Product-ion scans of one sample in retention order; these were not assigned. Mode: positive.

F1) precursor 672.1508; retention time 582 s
**VERY STRONG (> 60 %)** 668.4548 668.7908
**STRONG (25–60 %)** 669.1177
**MEDIUM (5–25 %)** 108.0835 115.0761 117.0914 137.1089 166.1285 175.1356 206.1387 215.1554 668.1185 669.4777 670.2059

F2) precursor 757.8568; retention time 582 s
**VERY STRONG (> 60 %)** 701.4783 701.8130 702.1452
**STRONG (25–60 %)** 702.4816 702.8130 754.8433 755.1671
**MEDIUM (5–25 %)** 81.0318 101.0951 117.0904 267.8364 447.2982 755.4835 755.8401

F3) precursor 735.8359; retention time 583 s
**VERY STRONG (> 60 %)** 735.8329
**MEDIUM (5–25 %)** 117.0900 716.4840 731.8306 732.1627 733.5153 733.9965 734.1777
**WEAK (≤ 5 %)** 175.1306 233.1726 677.4559 716.8235 732.5068 733.8409

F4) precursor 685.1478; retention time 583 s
**VERY STRONG (> 60 %)** 682.1294 682.4650
**STRONG (25–60 %)** 99.0799 117.0894 175.1319 233.1754 447.2943 679.4622 682.7936
**MEDIUM (5–25 %)** 166.1279 505.3304 563.3705 681.4615 683.1327

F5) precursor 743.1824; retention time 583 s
**VERY STRONG (> 60 %)** 686.8018 687.1358
**STRONG (25–60 %)** 687.4730 687.8021 740.5110
**MEDIUM (5–25 %)** 87.0439 108.0845 117.0922 233.1748 524.3438 686.1307 740.1551 740.8243 741.1614

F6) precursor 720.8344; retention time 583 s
**VERY STRONG (> 60 %)** 717.1563
**STRONG (25–60 %)** 716.8212 717.4933
**MEDIUM (5–25 %)** 117.0907 247.8301 563.3718 667.4573 667.7881 701.8027 702.1426 716.4875 717.8224 718.5032 719.0085

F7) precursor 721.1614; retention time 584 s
**VERY STRONG (> 60 %)** 721.1567
**STRONG (25–60 %)** 667.4542 717.1669 717.4921 719.5065
**MEDIUM (5–25 %)** 99.0805 175.1350 667.7885 701.4717 701.8157 717.8271 718.4937 718.7225 718.9774

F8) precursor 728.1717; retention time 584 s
**VERY STRONG (> 60 %)** 725.4903 725.8161 726.1586
**STRONG (25–60 %)** 99.0796 117.0893 175.1328 325.2161 561.4546 569.3783 576.3809 701.8099 702.1523 726.4927
**MEDIUM (5–25 %)** 679.4605

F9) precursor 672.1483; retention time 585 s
**VERY STRONG (> 60 %)** 108.0851 166.1285 175.1318 215.1493 668.4581 668.7938
**STRONG (25–60 %)** 99.0799 117.0902 137.1090 186.1248 233.1736 244.1704 621.4142 668.1215

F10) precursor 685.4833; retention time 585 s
**VERY STRONG (> 60 %)** 682.4645
**STRONG (25–60 %)** 108.0852 117.0909 175.1355 215.1476 247.8300 325.2181 447.2931 505.3331 679.4642 682.1265 682.7935 685.4841
**MEDIUM (5–25 %)** 157.1236

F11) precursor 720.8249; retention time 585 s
**VERY STRONG (> 60 %)** 716.8200 717.1537 720.8248
**STRONG (25–60 %)** 717.4908
**MEDIUM (5–25 %)** 99.0786 117.0899 175.1337 186.1234 215.1457 447.2920 667.7859 717.8292 718.1674 718.4749

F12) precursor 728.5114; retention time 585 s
**VERY STRONG (> 60 %)** 725.4882
**STRONG (25–60 %)** 99.0795 108.0862 117.0906 233.1799 243.1555 621.4135 725.8179 726.1532 726.4930
**MEDIUM (5–25 %)** 447.2931 489.3211 679.4561 725.7584

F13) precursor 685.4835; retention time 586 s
**VERY STRONG (> 60 %)** 137.1060 175.1335 447.2922 679.4638 682.4634
**STRONG (25–60 %)** 117.0921 157.1222 305.8686 371.2409 389.2526 467.3098 505.3355 563.3678 680.4601

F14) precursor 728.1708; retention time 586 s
**VERY STRONG (> 60 %)** 725.4842 725.8195 726.1559 726.4921
**STRONG (25–60 %)** 101.1000 115.0759 389.2622 431.2812 467.3110 491.3208 496.3278 512.3416 525.8490 726.0255

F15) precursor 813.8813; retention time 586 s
**VERY STRONG (> 60 %)** 813.8817
**MEDIUM (5–25 %)** 342.9034 554.8770 750.8358 764.8521 765.1932 794.5443 809.8919 810.2233 811.2402 811.3134 812.0461 812.2399
**WEAK (≤ 5 %)** 157.1203

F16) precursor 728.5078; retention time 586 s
**VERY STRONG (> 60 %)** 725.4850 726.1485 726.4947
**STRONG (25–60 %)** 117.0905 157.1206 175.1313 247.8301 395.2514 424.2718 438.2889 482.3090 679.4529 702.1375 725.8223

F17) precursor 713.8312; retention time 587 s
**VERY STRONG (> 60 %)** 710.8059 711.1427 711.4855 711.8140
**STRONG (25–60 %)** 117.0905 175.1315 215.1436 233.1755 301.1987 687.4721 710.5079
**MEDIUM (5–25 %)** 302.2065 373.2397 712.1588

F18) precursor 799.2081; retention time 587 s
**VERY STRONG (> 60 %)** 799.2075
**MEDIUM (5–25 %)** 175.1341 750.1827 795.2032 795.5413 796.5540 797.2083 797.5521
**WEAK (≤ 5 %)** 101.0984 395.2056 467.3121 579.3713 794.8839 796.7717

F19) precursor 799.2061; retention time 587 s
**VERY STRONG (> 60 %)** 799.2057
**MEDIUM (5–25 %)** 750.5189 794.8619 795.2050 795.5392 796.5413 797.0570 797.2145 797.5105 797.5651 797.6165
**WEAK (≤ 5 %)** 175.1342 745.1780 750.1671

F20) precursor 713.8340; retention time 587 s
**VERY STRONG (> 60 %)** 710.8173 711.1352 711.4841
**STRONG (25–60 %)** 117.0899 247.8293 281.8531 438.2916 711.8024
**MEDIUM (5–25 %)** 186.1265 267.1719 286.8747 447.2961 525.3480 710.5008

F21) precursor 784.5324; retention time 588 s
**VERY STRONG (> 60 %)** 784.5317
**STRONG (25–60 %)** 780.5269 780.8614
**MEDIUM (5–25 %)** 385.2904 458.8072 730.8585 735.4794 780.0110 780.2026 781.1952 781.5323 782.5374 782.6057 782.8737

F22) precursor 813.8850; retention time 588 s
**VERY STRONG (> 60 %)** 813.8837
**MEDIUM (5–25 %)** 101.0968 117.0908 642.4287 701.8023 750.1785 760.1746 811.3140 811.3702 811.5545 811.8997 812.1118 812.2289
**WEAK (≤ 5 %)** 540.8458

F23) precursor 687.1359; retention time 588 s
**VERY STRONG (> 60 %)** 687.1365
**WEAK (≤ 5 %)** 99.0801 108.0874 117.0888 157.1194 175.1324 215.1469 305.8726 325.2191 619.4062 621.4160 679.4630 685.1462 685.4702

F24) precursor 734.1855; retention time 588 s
**VERY STRONG (> 60 %)** 730.4871 730.8281 731.4963
**STRONG (25–60 %)** 108.0861 115.0741 117.0919 313.1995 315.8746 389.2636 447.2935 686.8026 730.1407 731.1706 731.8217

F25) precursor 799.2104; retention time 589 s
**VERY STRONG (> 60 %)** 799.2142
**MEDIUM (5–25 %)** 429.2819 686.8451 795.2054 795.5632 797.2215 797.5403
**WEAK (≤ 5 %)** 99.0819 288.1789 326.2167 493.3582 686.7949 736.5005 741.4736

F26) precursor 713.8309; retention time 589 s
**VERY STRONG (> 60 %)** 710.8080 711.1458 711.4796
**STRONG (25–60 %)** 117.0894 157.1244 233.1776 325.2195 467.3062 583.3887 687.4725 710.4949 711.8109
**MEDIUM (5–25 %)** 438.2987 712.1420

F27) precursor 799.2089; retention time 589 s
**VERY STRONG (> 60 %)** 799.2075
**MEDIUM (5–25 %)** 215.1576 686.8022 736.1721 750.5056 795.2050 795.5541 797.5541
**WEAK (≤ 5 %)** 115.0752 117.0905 507.3214 525.3603 795.8607 797.1177

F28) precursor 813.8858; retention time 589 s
**VERY STRONG (> 60 %)** 813.8834
**MEDIUM (5–25 %)** 371.2366 765.1697 809.5339 809.8941 811.3140 811.4327 811.5482 811.8125 812.0488 812.2352
**WEAK (≤ 5 %)** 735.5009 810.5560 811.0699

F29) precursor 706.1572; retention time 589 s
**VERY STRONG (> 60 %)** 702.4771 702.8134 706.1484
**STRONG (25–60 %)** 687.1347 702.1443
**MEDIUM (5–25 %)** 117.0906 175.1310 273.1905 331.2180 686.8048 687.4648 703.1548 703.4802 704.4874

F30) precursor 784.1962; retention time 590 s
**VERY STRONG (> 60 %)** 784.1981
**STRONG (25–60 %)** 780.1906
**MEDIUM (5–25 %)** 108.0853 233.1747 530.3556 779.8553 780.5298 780.8628 782.5358
**WEAK (≤ 5 %)** 117.0910 302.2234 447.2798 687.1305 739.4780

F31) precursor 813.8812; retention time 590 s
**VERY STRONG (> 60 %)** 813.8826
**MEDIUM (5–25 %)** 342.2202 720.8200 737.5059 755.5083 809.8615 811.5540 811.9055 812.2307 812.2947
**WEAK (≤ 5 %)** 735.8309 750.8501 754.8469 808.9423

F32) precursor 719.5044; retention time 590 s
**VERY STRONG (> 60 %)** 716.1537 716.4893
**STRONG (25–60 %)** 101.0972 621.4246 716.8209 717.1680 717.4932
**MEDIUM (5–25 %)** 108.0881 117.0916 233.1748 433.2783 554.3756 680.4604 717.8159

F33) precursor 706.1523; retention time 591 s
**VERY STRONG (> 60 %)** 702.4819 706.1476
**STRONG (25–60 %)** 686.7986 702.1464 702.8140
**MEDIUM (5–25 %)** 99.0804 108.0855 117.0917 157.1217 175.1351 687.1334 687.4703 703.1402 703.4965

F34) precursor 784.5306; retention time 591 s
**VERY STRONG (> 60 %)** 784.5321
**MEDIUM (5–25 %)** 780.5277 782.5400 782.8841
**WEAK (≤ 5 %)** 117.0919 175.1329 378.9286 735.4998 764.8470 765.1883 780.8809 781.2073 781.5304 782.5741

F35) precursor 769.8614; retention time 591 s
**VERY STRONG (> 60 %)** 769.8557
**MEDIUM (5–25 %)** 99.0806 680.4628 687.4672 717.1387 750.1735 750.5038 765.2039 765.5226 765.8558 766.0187 766.1816 766.5247 766.8667

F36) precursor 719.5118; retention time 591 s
**VERY STRONG (> 60 %)** 117.0909 716.4847 716.8267
**STRONG (25–60 %)** 157.1193 175.1318 235.1616 313.2118 389.2567 447.2953 701.8229 716.1616 717.1614 717.4977 719.5117

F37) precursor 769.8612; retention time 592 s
**VERY STRONG (> 60 %)** 769.8545
**STRONG (25–60 %)** 765.8533 766.1861
**MEDIUM (5–25 %)** 498.3239 722.6096 766.5057 768.2036
**WEAK (≤ 5 %)** 273.1969 438.2810 721.1583 750.1921 765.5202 767.8701 768.1573

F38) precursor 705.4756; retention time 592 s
**VERY STRONG (> 60 %)** 701.8104 702.1486
**STRONG (25–60 %)** 702.4824 705.4773
**MEDIUM (5–25 %)** 117.0889 233.1739 389.2500 503.3217 686.8000 687.1378 701.4848 702.8159 703.1451 703.4790

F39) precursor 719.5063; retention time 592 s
**VERY STRONG (> 60 %)** 716.1538 716.4800 716.8158
**STRONG (25–60 %)** 87.0426 99.0792 115.0761 175.1311 215.1523 233.1803 387.2339 447.2961 621.4184 717.1546 719.5136

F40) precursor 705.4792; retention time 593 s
**VERY STRONG (> 60 %)** 701.8140 702.1451
**STRONG (25–60 %)** 702.4797 705.4752
**MEDIUM (5–25 %)** 175.1305 505.3313 679.4681 686.7966 687.1370 687.4683 701.4725 702.8196 703.1522 703.5070

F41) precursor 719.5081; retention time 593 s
**VERY STRONG (> 60 %)** 115.0753 117.0909 679.4633 716.1533 716.4889 716.8299 717.5140 719.5114
**STRONG (25–60 %)** 186.1260 301.1933 447.2917 621.4159 717.1359 717.1762

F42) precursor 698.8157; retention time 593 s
**VERY STRONG (> 60 %)** 696.1319 696.4631 696.8016
**STRONG (25–60 %)** 697.1360
**MEDIUM (5–25 %)** 117.0919 248.1641 438.2939 438.7888 447.2945 467.3039 496.3300 695.9873 696.7134 696.9713

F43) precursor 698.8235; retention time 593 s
**VERY STRONG (> 60 %)** 696.1349 696.4697
**STRONG (25–60 %)** 117.0900 175.1310 389.2489 696.7144 696.8016 696.9611 697.1400
**MEDIUM (5–25 %)** 244.1656 247.8319 306.2036 438.2843 438.7888

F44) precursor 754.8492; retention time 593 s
**VERY STRONG (> 60 %)** 750.8438 751.1778 754.8473
**STRONG (25–60 %)** 751.5131
**MEDIUM (5–25 %)** 117.0888 701.4859 702.4731 735.4974 735.8391 750.5103 751.8463 752.5182 753.0271 753.1937

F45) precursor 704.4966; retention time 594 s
**VERY STRONG (> 60 %)** 701.4774 701.8095
**STRONG (25–60 %)** 702.1476 702.4870
**MEDIUM (5–25 %)** 99.0761 117.0909 166.1261 175.1324 273.1912 447.2861 525.3578 702.8133
**WEAK (≤ 5 %)** 679.4531 699.4786

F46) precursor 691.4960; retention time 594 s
**VERY STRONG (> 60 %)** 687.8083
**STRONG (25–60 %)** 688.1393
**MEDIUM (5–25 %)** 687.1349 687.4645 688.4679 688.5252 688.8106
**WEAK (≤ 5 %)** 87.0441 101.0958 166.1277 233.1844 339.8916 688.9396 689.4652

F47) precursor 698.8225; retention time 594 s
**VERY STRONG (> 60 %)** 696.1312 696.4695 696.7957
**STRONG (25–60 %)** 175.1331 247.8295 305.8676 380.2460 409.2687 438.2820 445.2708 467.8104 496.8287 525.3504 697.1315

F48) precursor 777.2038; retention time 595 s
**VERY STRONG (> 60 %)** 721.1584 721.4901
**STRONG (25–60 %)** 720.8235 721.8273 774.1799 774.5193
**MEDIUM (5–25 %)** 117.0895 157.1207 233.1784 489.3217 701.4709 774.8416 774.8835 775.5373

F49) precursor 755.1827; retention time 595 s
**VERY STRONG (> 60 %)** 755.1799
**MEDIUM (5–25 %)** 87.0455 117.0915 175.1347 247.8311 723.4832 735.5034 735.8301 750.8479 751.1771 751.5112 751.8507 753.1790 753.5094

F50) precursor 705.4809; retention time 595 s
**VERY STRONG (> 60 %)** 705.4796
**STRONG (25–60 %)** 701.8080 702.1491 702.4789
**MEDIUM (5–25 %)** 108.0869 115.0745 117.0906 175.1390 224.1649 233.1742 505.3307 679.4693 701.4736 703.4919

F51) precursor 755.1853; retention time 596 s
**VERY STRONG (> 60 %)** 755.1820
**MEDIUM (5–25 %)** 117.0917 751.1685 751.5090 753.1905 753.5289
**WEAK (≤ 5 %)** 175.1325 706.1420 735.5106 736.1782 750.8461 751.8516 752.5131 753.5708

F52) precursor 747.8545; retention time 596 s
**VERY STRONG (> 60 %)** 744.8251 745.4950
**STRONG (25–60 %)** 745.1763 745.8458 746.1726
**MEDIUM (5–25 %)** 157.1238 247.8305 489.3094 540.3538 688.1338 721.1565 721.8230 721.8492 743.9880

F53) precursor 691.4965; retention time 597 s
**VERY STRONG (> 60 %)** 687.8049 688.1393
**STRONG (25–60 %)** 117.0924 688.4716 689.7133
**MEDIUM (5–25 %)** 87.0432 115.0776 215.1511 233.1756 505.3362 687.4770 688.9922 689.2059 689.4542

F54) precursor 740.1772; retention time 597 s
**VERY STRONG (> 60 %)** 736.1700 736.4983 736.8388
**STRONG (25–60 %)** 738.5162 740.1688
**MEDIUM (5–25 %)** 505.3337 686.7958 687.1259 720.8215 721.1466 721.4758 735.8299 737.1753 737.5017

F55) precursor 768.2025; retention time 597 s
**VERY STRONG (> 60 %)** 764.8579 765.1858 765.5140
**STRONG (25–60 %)** 764.1749 764.5188 765.8533 768.2112
**MEDIUM (5–25 %)** 87.0451 117.0901 195.1508 359.9129 735.8287 765.3346 766.5094

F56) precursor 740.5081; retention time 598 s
**VERY STRONG (> 60 %)** 740.5049
**STRONG (25–60 %)** 720.8269 736.5037 736.8356
**MEDIUM (5–25 %)** 273.1900 467.3099 686.7950 687.4795 721.1514 721.4954 736.1671 737.1644 737.5119 738.5065

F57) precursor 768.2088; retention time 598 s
**VERY STRONG (> 60 %)** 764.5035 764.8500
**STRONG (25–60 %)** 764.1952 765.1834 765.5147 765.8460
**MEDIUM (5–25 %)** 115.0768 409.2808 447.2993 619.4304 705.4739 715.4792 764.4431 768.2052

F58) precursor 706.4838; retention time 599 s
**VERY STRONG (> 60 %)** 706.4828
**WEAK (≤ 5 %)** 99.0804 101.0965 117.0920 215.1426 233.1749 267.1739 305.8706 467.3055 505.3306 621.4154 679.4633 704.4989 704.8312

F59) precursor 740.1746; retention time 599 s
**VERY STRONG (> 60 %)** 736.1655 736.5015 736.8340 740.1700
**STRONG (25–60 %)** 687.1381
**MEDIUM (5–25 %)** 117.0898 273.1897 686.8099 720.8297 721.1480 721.8085 735.8559 737.1640 737.4948

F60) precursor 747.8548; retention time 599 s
**VERY STRONG (> 60 %)** 233.1771 744.8324 745.1714 745.5038
**STRONG (25–60 %)** 117.0898 373.2410 424.7657 437.2866 547.3645 706.4901 721.5350 744.5078 745.8314 746.1681

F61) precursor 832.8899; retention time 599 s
**VERY STRONG (> 60 %)** 832.8951
**STRONG (25–60 %)** 173.0800 828.5658 829.2286
**MEDIUM (5–25 %)** 547.3300 720.8255 721.1667 784.1755 784.8638 828.9015 829.0880 829.5565 829.9093 831.2433

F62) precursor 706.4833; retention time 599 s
**VERY STRONG (> 60 %)** 706.4833
**WEAK (≤ 5 %)** 99.0787 117.0898 166.1310 175.1347 233.1726 267.1759 305.8734 325.2196 447.2935 563.3760 621.4218 704.4981 704.8300

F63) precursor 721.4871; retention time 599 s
**VERY STRONG (> 60 %)** 721.4933
**MEDIUM (5–25 %)** 685.4390 719.5098
**WEAK (≤ 5 %)** 175.1313 233.1753 387.2348 389.2609 495.2729 679.4543 706.8185 718.7319 719.1827 719.4028 719.8473

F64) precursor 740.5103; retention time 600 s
**VERY STRONG (> 60 %)** 740.5093
**STRONG (25–60 %)** 736.5024 736.8378
**MEDIUM (5–25 %)** 313.1897 371.2604 576.3898 686.7974 687.1353 700.4634 720.8219 721.1540 721.4904 737.5059 738.5020

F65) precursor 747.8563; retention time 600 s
**VERY STRONG (> 60 %)** 186.1264 706.4765 707.1515 744.8275 745.4974
**STRONG (25–60 %)** 99.0792 273.1957 277.1825 282.1879 424.2718 721.1571 745.1586 745.8127 746.1830

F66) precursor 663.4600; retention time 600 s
**VERY STRONG (> 60 %)** 495.2659 663.4506
**STRONG (25–60 %)** 439.2049 551.3298
**MEDIUM (5–25 %)** 117.0931 327.0861 330.2403 384.1445 496.2683 552.3242 607.3942 659.9646 660.4802 661.4387

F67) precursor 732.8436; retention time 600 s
**VERY STRONG (> 60 %)** 730.4937 730.8278
**STRONG (25–60 %)** 99.0789 706.4714 729.4887 730.1524 731.1573
**MEDIUM (5–25 %)** 115.0752 235.1668 267.1754 445.2819 692.4592 706.8084 707.1442

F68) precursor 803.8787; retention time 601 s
**VERY STRONG (> 60 %)** 799.5392 799.8751 800.2120 803.8856
**STRONG (25–60 %)** 784.1992 800.5455
**MEDIUM (5–25 %)** 117.0915 273.1903 322.2430 707.5033 745.4990 765.3784 779.5377 801.2181

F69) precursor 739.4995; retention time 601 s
**VERY STRONG (> 60 %)** 735.8342 736.1696
**STRONG (25–60 %)** 735.5036 736.5045 739.5038
**MEDIUM (5–25 %)** 103.0749 117.0904 687.1405 720.8214 721.1604 721.4979 736.6241 736.8388 737.4969

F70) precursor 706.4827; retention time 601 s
**VERY STRONG (> 60 %)** 706.4833
**WEAK (≤ 5 %)** 87.0442 117.0899 157.1219 186.1232 247.8294 267.1745 305.8732 325.2154 409.2659 496.3293 679.4549 704.5020 704.8247

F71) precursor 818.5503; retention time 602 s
**VERY STRONG (> 60 %)** 818.5576
**MEDIUM (5–25 %)** 233.1736 511.3358 577.3825 685.4459 706.1649 765.1832 769.8617 814.2186 814.5510 815.8978 816.6169 816.8974
**WEAK (≤ 5 %)** 770.1868

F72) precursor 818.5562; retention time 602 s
**VERY STRONG (> 60 %)** 818.5549
**MEDIUM (5–25 %)** 280.7357 497.2766 758.5092 764.8513 769.8569 795.5561 814.2287 814.5607 814.8870 815.2242 816.1474 816.5599 817.0288

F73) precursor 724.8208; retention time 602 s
**VERY STRONG (> 60 %)** 685.4355 721.1599 721.4938
**STRONG (25–60 %)** 686.4402 721.8276
**MEDIUM (5–25 %)** 495.2682 551.3315 663.4515 664.4572 687.4418 706.1456 720.8239 722.1627 724.8259

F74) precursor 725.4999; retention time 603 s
**VERY STRONG (> 60 %)** 685.4354
**STRONG (25–60 %)** 686.4393 721.8272
**MEDIUM (5–25 %)** 439.2009 495.2686 551.3276 607.3879 663.4589 664.4556 687.4469 721.1562 721.4917 722.1557 725.4908

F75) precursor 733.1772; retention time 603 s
**VERY STRONG (> 60 %)** 730.1629 730.4933 730.8266
**STRONG (25–60 %)** 215.1481 467.3047 605.4059 706.4778 731.1600 731.4848
**MEDIUM (5–25 %)** 227.8094 331.2152 402.2573 603.4058 707.1387

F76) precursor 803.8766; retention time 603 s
**VERY STRONG (> 60 %)** 803.8821
**STRONG (25–60 %)** 799.5424 799.8787
**MEDIUM (5–25 %)** 235.1563 308.2158 504.7986 532.3365 562.3613 746.1729 755.8416 800.0778 800.2314 800.5428 801.5385

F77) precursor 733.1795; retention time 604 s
**VERY STRONG (> 60 %)** 99.0808 438.2870 467.3083 730.1587 730.4924 730.8351 731.5173
**STRONG (25–60 %)** 175.1411 243.1568 409.2709 430.2686 488.3145 489.3251 729.4893

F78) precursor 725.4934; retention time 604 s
**VERY STRONG (> 60 %)** 685.4355
**STRONG (25–60 %)** 686.4357 721.8276
**MEDIUM (5–25 %)** 495.2735 551.3338 663.4536 664.4630 687.4409 721.4877 722.1576 725.4947
**WEAK (≤ 5 %)** 439.2007 552.3331 706.4999

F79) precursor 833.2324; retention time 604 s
**VERY STRONG (> 60 %)** 173.0779 833.2304
**MEDIUM (5–25 %)** 174.0849 330.9083 706.4819 766.8461 774.5200 828.2809 829.0998 829.5976 830.7543 831.5922
**WEAK (≤ 5 %)** 768.5066 813.5341

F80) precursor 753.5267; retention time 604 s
**VERY STRONG (> 60 %)** 749.8403 750.1801 750.5090 753.5281
**STRONG (25–60 %)** 447.2947 679.4625 706.1468 749.8891 750.8309
**MEDIUM (5–25 %)** 99.0780 685.4233 706.8080 749.4991 751.1763

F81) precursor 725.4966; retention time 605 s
**VERY STRONG (> 60 %)** 685.4377
**STRONG (25–60 %)** 686.4384 721.8310 725.4935
**MEDIUM (5–25 %)** 495.2712 663.4524 664.4590 687.4464 706.1503 721.1578 721.4958 722.1593
**WEAK (≤ 5 %)** 722.2195 722.4999

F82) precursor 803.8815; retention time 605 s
**VERY STRONG (> 60 %)** 803.8798
**MEDIUM (5–25 %)** 117.0919 799.5438 799.8622 800.2149 800.5229 801.8950 802.2255
**WEAK (≤ 5 %)** 101.0979 518.3525 749.5053 755.5104 784.1974 800.0955

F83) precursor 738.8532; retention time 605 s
**VERY STRONG (> 60 %)** 735.4950 735.8284
**STRONG (25–60 %)** 233.1733 736.1656 736.5019 736.7373
**MEDIUM (5–25 %)** 81.0341 101.0780 706.8132 720.8275 721.1444 730.3196 735.4211 737.1399

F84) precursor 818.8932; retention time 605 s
**VERY STRONG (> 60 %)** 818.8863
**MEDIUM (5–25 %)** 227.8290 525.3684 706.4841 740.1802 754.8691 765.5195 769.5214 769.8688 770.2021 815.1933 816.5771 816.8980 817.2413

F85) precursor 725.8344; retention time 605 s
**VERY STRONG (> 60 %)** 685.4354
**STRONG (25–60 %)** 686.4402 725.8281
**MEDIUM (5–25 %)** 663.4528 664.4562 687.4500 706.1449 721.8282 722.1655 722.4974 723.5038
**WEAK (≤ 5 %)** 495.2668 551.3316 607.3950

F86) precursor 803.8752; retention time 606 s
**VERY STRONG (> 60 %)** 803.8787
**MEDIUM (5–25 %)** 754.8552 755.1655 784.2003 799.8690 800.2053 801.8882 802.2185
**WEAK (≤ 5 %)** 679.4709 685.4417 737.4918 800.0641 800.6315 802.0742

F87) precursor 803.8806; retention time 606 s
**VERY STRONG (> 60 %)** 803.8788
**MEDIUM (5–25 %)** 799.8831 800.5684 800.6312 801.5339 801.8893 802.2396
**WEAK (≤ 5 %)** 117.0917 505.3427 755.5063 784.8640 800.0750 800.2105 800.5283

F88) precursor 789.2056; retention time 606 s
**VERY STRONG (> 60 %)** 789.2016
**STRONG (25–60 %)** 785.5378
**MEDIUM (5–25 %)** 123.0899 124.0854 213.1086 351.2162 460.3116 543.3749 769.8663 780.6995 784.8645 785.0277 785.1974 785.8762

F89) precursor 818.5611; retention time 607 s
**VERY STRONG (> 60 %)** 818.5505
**MEDIUM (5–25 %)** 740.5016 795.5438 814.5563 814.8759 816.5806 816.9086
**WEAK (≤ 5 %)** 224.8074 295.7089 380.2442 784.7583 794.1917 815.0724 815.5667

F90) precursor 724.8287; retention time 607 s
**VERY STRONG (> 60 %)** 685.4363 721.1586 721.4939
**STRONG (25–60 %)** 686.4402 724.8256
**MEDIUM (5–25 %)** 166.1267 607.3956 663.4541 687.4423 706.4906 720.8271 721.8251 722.1534 722.4686

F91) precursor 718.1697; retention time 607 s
**VERY STRONG (> 60 %)** 715.4733 715.8150
**STRONG (25–60 %)** 206.1391 389.2516 439.2051 495.2625 563.3710 607.3934 714.7269 716.1519 716.4889
**MEDIUM (5–25 %)** 115.0761 460.8111 715.1467
